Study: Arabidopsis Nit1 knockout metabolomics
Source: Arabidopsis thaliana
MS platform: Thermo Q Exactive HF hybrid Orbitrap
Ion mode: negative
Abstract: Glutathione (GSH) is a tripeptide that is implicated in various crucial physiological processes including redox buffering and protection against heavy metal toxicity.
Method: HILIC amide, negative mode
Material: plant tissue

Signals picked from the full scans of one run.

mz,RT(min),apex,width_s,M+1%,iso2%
159.077,8.23,2.7e5,3,-,-
300.073,8.24,7.1e5,2,17,-
256.083,8.24,6.4e5,3,-,-
122.024,8.24,3.0e5,3,-,-
118.050,8.25,3.6e6,2,-,-
271.069,8.25,7.0e5,3,13,22
224.077,8.25,3.0e5,5,-,-
110.984,8.26,9.2e5,4,-,-
88.039,8.26,2.9e5,15,-,-
213.017,8.26,2.6e5,6,-,-
131.160,8.26,2.6e5,3,-,-
250.018,8.26,2.5e5,7,-,-
308.992,8.26,2.4e5,3,-,-
146.965,8.26,1.8e6,2,-,-
131.034,8.26,1.4e6,2,6,9
402.089,8.26,1.2e6,3,-,-
181.017,8.26,6.5e5,3,-,-
163.024,8.26,6.0e5,5,-,-
220.046,8.26,4.5e5,2,-,-
75.007,8.26,4.4e5,3,-,-
177.040,8.26,3.4e5,2,-,-
99.008,8.26,3.3e5,3,-,-
193.082,8.26,2.8e5,2,-,-
142.998,8.26,2.8e5,2,-,-
194.049,8.26,2.5e5,2,-,-
128.959,8.26,2.4e5,6,-,-
255.055,8.27,4.2e6,3,9,4
74.023,8.27,4.1e6,3,-,-
207.051,8.27,3.3e6,3,10,8
163.060,8.27,3.2e6,3,-,-
89.023,8.27,2.4e6,3,-,-
71.012,8.27,2.1e6,3,-,-
128.034,8.27,2.0e6,18,-,-
193.035,8.27,1.7e6,3,-,-
175.024,8.27,1.7e6,3,5,-
129.018,8.27,1.5e6,4,-,-
353.036,8.27,1.1e6,6,11,-
174.040,8.27,9.6e5,3,-,-
254.015,8.27,9.6e5,3,-,-
290.089,8.27,8.8e5,3,8,-
312.095,8.27,8.1e5,5,-,-
175.060,8.27,7.6e5,3,-,-
236.089,8.27,7.3e5,2,-,-
241.080,8.27,6.9e5,2,-,-
72.992,8.27,6.8e5,3,-,-
376.110,8.27,6.4e5,2,-,-
335.026,8.27,6.4e5,4,-,-
154.998,8.27,5.8e5,2,-,-
233.024,8.27,5.7e5,2,-,-
308.074,8.27,5.4e5,2,-,-
202.035,8.27,5.0e5,4,-,-
258.071,8.27,4.9e5,2,-,-
374.094,8.27,4.9e5,3,-,-
105.018,8.27,4.7e5,5,-,-
239.059,8.27,4.5e5,3,-,-
195.033,8.27,4.4e5,3,-,-
321.083,8.27,4.2e5,7,-,-
117.018,8.27,4.1e5,3,-,-
131.082,8.27,3.9e5,2,-,-
245.078,8.27,3.5e5,2,-,-
144.029,8.27,3.3e5,3,-,-
248.922,8.27,3.3e5,4,-,-
111.008,8.27,3.2e5,3,-,-
307.068,8.27,3.1e5,2,-,-
145.061,8.27,2.9e5,3,-,-
302.073,8.27,2.9e5,2,-,-
96.968,8.27,2.8e5,3,-,-
113.023,8.27,2.8e5,7,-,-
291.047,8.27,2.5e5,5,-,-
249.008,8.27,2.5e5,3,-,-
235.046,8.28,2.5e6,4,9,29
187.941,8.28,1.9e6,9,-,-
103.002,8.28,4.9e5,4,-,-
229.937,8.28,3.5e5,8,-,-
301.020,8.28,3.0e5,3,-,-
245.114,8.29,4.9e5,3,-,-
377.086,8.29,4.1e6,5,16,32
551.184,8.29,3.9e6,4,22,-
453.102,8.29,2.2e6,5,16,41
515.210,8.29,1.9e6,2,21,-
533.136,8.29,1.9e6,6,23,-
521.173,8.29,1.1e6,4,-,-
515.162,8.29,8.3e5,2,-,-
232.931,8.29,5.7e5,9,-,-
577.163,8.29,4.7e5,6,-,-
460.168,8.29,3.8e5,3,-,-
513.146,8.29,3.4e5,3,-,-
311.045,8.29,3.3e5,2,-,-
663.200,8.29,3.2e5,4,-,-
607.174,8.29,3.1e5,1,-,-
471.076,8.29,2.9e5,3,-,-
476.134,8.30,2.3e6,4,-,-
281.088,8.30,9.0e5,3,-,-
549.168,8.30,7.9e5,5,34,-
61.986,8.30,6.0e5,4,-,-
505.178,8.30,3.6e5,3,-,-
491.162,8.32,2.5e6,3,19,6
477.148,8.32,2.0e6,4,22,-
91.002,8.32,1.7e6,9,-,-
96.778,8.32,1.2e6,3,-,-
